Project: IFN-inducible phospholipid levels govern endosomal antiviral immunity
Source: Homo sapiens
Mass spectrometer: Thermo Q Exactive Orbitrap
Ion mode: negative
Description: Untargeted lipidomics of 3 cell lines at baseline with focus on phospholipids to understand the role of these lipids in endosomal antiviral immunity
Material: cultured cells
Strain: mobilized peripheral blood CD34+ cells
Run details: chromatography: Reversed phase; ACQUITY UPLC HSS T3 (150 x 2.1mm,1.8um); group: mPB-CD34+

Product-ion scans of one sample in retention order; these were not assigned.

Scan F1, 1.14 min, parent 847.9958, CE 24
(59.012, 16),
(92.075, 11),
(92.927, 12),
(102.955, 6),
(104.953, 5),
(116.971, 42),
(118.969, 12),
(127.000, 22),
(141.016, 100),
(142.019, 5),
(176.928, 4),
(198.976, 9),
(200.973, 4),
(209.005, 9),
(223.020, 32),
(256.935, 15),
(258.931, 7),
(266.963, 4),
(280.980, 21),
(282.976, 7),
(291.009, 11),
(305.023, 33),
(306.029, 4),
(338.937, 14),
(340.936, 6),
(344.728, 3),
(348.966, 6),
(362.984, 16),
(364.982, 5),
(373.010, 6),
(387.028, 16),
(444.985, 6)

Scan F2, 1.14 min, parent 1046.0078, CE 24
(92.072, 3),
(116.971, 13),
(118.969, 3),
(127.000, 26),
(141.016, 100),
(142.020, 5),
(198.975, 3),
(209.004, 10),
(223.020, 33),
(223.042, 3),
(224.024, 4),
(266.964, 4),
(280.979, 11),
(282.976, 4),
(291.008, 25),
(292.011, 4),
(305.024, 61),
(306.026, 9),
(307.029, 4),
(338.937, 4),
(362.983, 9),
(364.980, 3),
(373.010, 19),
(374.015, 5),
(387.027, 41),
(388.029, 9),
(389.032, 3),
(444.987, 5),
(455.016, 8),
(468.954, 3),
(469.029, 10),
(470.035, 3),
(512.970, 3),
(526.988, 3),
(537.018, 5),
(551.031, 4)

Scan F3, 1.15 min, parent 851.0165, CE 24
(112.985, 11),
(116.971, 5),
(127.000, 86),
(141.016, 100),
(142.019, 3),
(194.989, 6),
(209.004, 41),
(223.020, 36),
(224.023, 2),
(276.993, 22),
(291.008, 74),
(292.012, 6),
(305.024, 46),
(306.027, 4),
(358.996, 17),
(372.933, 2),
(373.011, 37),
(374.015, 4),
(387.027, 22),
(440.999, 5),
(454.931, 5),
(455.017, 8),
(469.027, 3),
(536.930, 2)

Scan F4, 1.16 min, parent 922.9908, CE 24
(86.087, 2),
(92.075, 7),
(102.956, 13),
(116.971, 56),
(118.969, 2),
(127.000, 32),
(141.016, 100),
(142.019, 3),
(184.960, 6),
(198.975, 20),
(209.004, 10),
(223.020, 26),
(266.964, 25),
(280.979, 57),
(291.009, 22),
(292.009, 4),
(305.024, 40),
(305.058, 3),
(306.027, 5),
(348.967, 24),
(349.972, 2),
(362.983, 35),
(363.984, 3),
(373.010, 14),
(387.028, 19),
(388.028, 4),
(430.969, 8),
(444.907, 3),
(444.985, 12),
(455.017, 3),
(458.561, 2),
(469.029, 8),
(512.893, 3),
(537.018, 2),
(551.036, 3),
(594.891, 3)

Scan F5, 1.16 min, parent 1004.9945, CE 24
(92.075, 6),
(102.956, 7),
(116.971, 41),
(127.000, 30),
(141.016, 100),
(142.020, 6),
(184.960, 4),
(198.976, 14),
(209.004, 12),
(223.020, 26),
(224.023, 3),
(266.963, 21),
(280.979, 36),
(291.008, 22),
(305.023, 49),
(306.026, 4),
(348.968, 23),
(362.982, 38),
(363.986, 4),
(364.977, 3),
(373.011, 19),
(387.027, 33),
(388.032, 5),
(430.969, 12),
(444.985, 12),
(455.016, 4),
(469.030, 9),
(512.893, 4),
(512.970, 6),
(526.909, 4),
(526.989, 5),
(537.017, 3),
(551.032, 3),
(594.892, 3),
(608.906, 4),
(608.995, 3)

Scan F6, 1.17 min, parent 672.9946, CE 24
(59.012, 13),
(94.924, 4),
(112.985, 33),
(127.000, 100),
(132.086, 4),
(137.060, 3),
(141.016, 61),
(182.190, 4),
(188.928, 3),
(194.989, 15),
(209.004, 37),
(223.020, 11),
(246.982, 8),
(262.976, 7),
(276.993, 38),
(291.008, 34),
(305.020, 4),
(328.985, 23),
(358.908, 4),
(358.996, 8),
(373.008, 4),
(379.003, 4),
(410.989, 5),
(446.884, 5)

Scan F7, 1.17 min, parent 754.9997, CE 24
(59.012, 14),
(68.021, 4),
(92.073, 8),
(92.078, 6),
(94.924, 6),
(112.985, 27),
(116.971, 10),
(118.969, 6),
(127.000, 100),
(141.016, 95),
(142.019, 5),
(167.970, 5),
(194.988, 15),
(209.004, 26),
(223.021, 16),
(246.983, 7),
(262.978, 6),
(274.337, 5),
(276.993, 35),
(280.979, 5),
(291.008, 39),
(305.024, 18),
(328.984, 25),
(344.979, 5),
(358.996, 11),
(373.014, 15),
(410.987, 7),
(432.097, 5),
(724.126, 6)

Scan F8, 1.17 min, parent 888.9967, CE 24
(61.963, 3),
(92.073, 6),
(102.956, 5),
(116.971, 29),
(118.969, 13),
(127.000, 28),
(141.016, 100),
(198.976, 7),
(200.973, 5),
(209.004, 9),
(223.020, 26),
(266.964, 6),
(280.981, 17),
(282.977, 6),
(291.008, 12),
(305.024, 33),
(314.971, 8),
(316.275, 4),
(324.919, 3),
(328.986, 14),
(338.938, 5),
(348.968, 5),
(362.982, 11),
(373.010, 6),
(382.058, 3),
(387.027, 17),
(396.972, 16),
(410.990, 15),
(420.940, 5),
(467.421, 4),
(478.978, 6),
(533.880, 3),
(570.939, 4),
(595.732, 4),
(736.302, 4),
(806.730, 3)

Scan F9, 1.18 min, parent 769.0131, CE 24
(59.012, 7),
(92.073, 3),
(112.985, 12),
(116.972, 2),
(127.000, 100),
(128.004, 2),
(141.016, 87),
(142.020, 4),
(194.988, 8),
(209.004, 36),
(210.008, 3),
(223.020, 25),
(224.023, 2),
(276.992, 25),
(291.008, 58),
(291.042, 2),
(292.012, 5),
(305.024, 30),
(306.027, 2),
(358.996, 11),
(372.929, 3),
(373.011, 22),
(387.028, 8),
(440.917, 3),
(454.932, 4),
(455.015, 2),
(522.921, 3)

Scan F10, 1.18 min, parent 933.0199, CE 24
(112.984, 9),
(116.972, 8),
(118.969, 6),
(127.000, 72),
(128.004, 4),
(141.016, 100),
(209.004, 36),
(223.020, 36),
(224.024, 3),
(276.992, 19),
(291.008, 82),
(292.013, 3),
(305.024, 51),
(306.028, 4),
(333.922, 3),
(358.996, 21),
(360.001, 4),
(362.985, 4),
(372.930, 4),
(373.012, 50),
(374.016, 4),
(386.947, 4),
(387.027, 26),
(439.911, 2),
(440.916, 3),
(440.998, 8),
(454.933, 6),
(455.014, 14),
(468.946, 5),
(469.030, 8),
(522.920, 5),
(522.997, 4),
(536.932, 7),
(537.013, 4),
(604.921, 4),
(618.933, 5)

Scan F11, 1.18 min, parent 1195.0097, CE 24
(92.072, 9),
(92.078, 11),
(116.972, 12),
(118.968, 6),
(127.000, 34),
(141.016, 100),
(142.020, 6),
(182.049, 5),
(209.004, 14),
(223.020, 40),
(280.980, 11),
(291.008, 38),
(305.024, 70),
(306.028, 6),
(348.967, 9),
(358.996, 11),
(362.983, 14),
(373.012, 39),
(374.013, 5),
(375.016, 5),
(387.026, 36),
(388.032, 5),
(440.999, 6),
(455.015, 14),
(469.029, 17),
(536.935, 8),
(537.014, 9),
(550.953, 8),
(551.036, 9),
(700.939, 6),
(860.599, 6),
(909.649, 6)

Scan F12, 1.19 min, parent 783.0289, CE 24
(59.012, 8),
(127.000, 50),
(141.016, 100),
(142.020, 3),
(209.004, 19),
(223.020, 34),
(291.008, 42),
(292.013, 2),
(305.024, 43),
(306.027, 3),
(372.931, 2),
(373.011, 17),
(374.016, 2),
(386.947, 4),
(387.027, 12),
(454.932, 4),
(468.948, 5),
(536.931, 3)
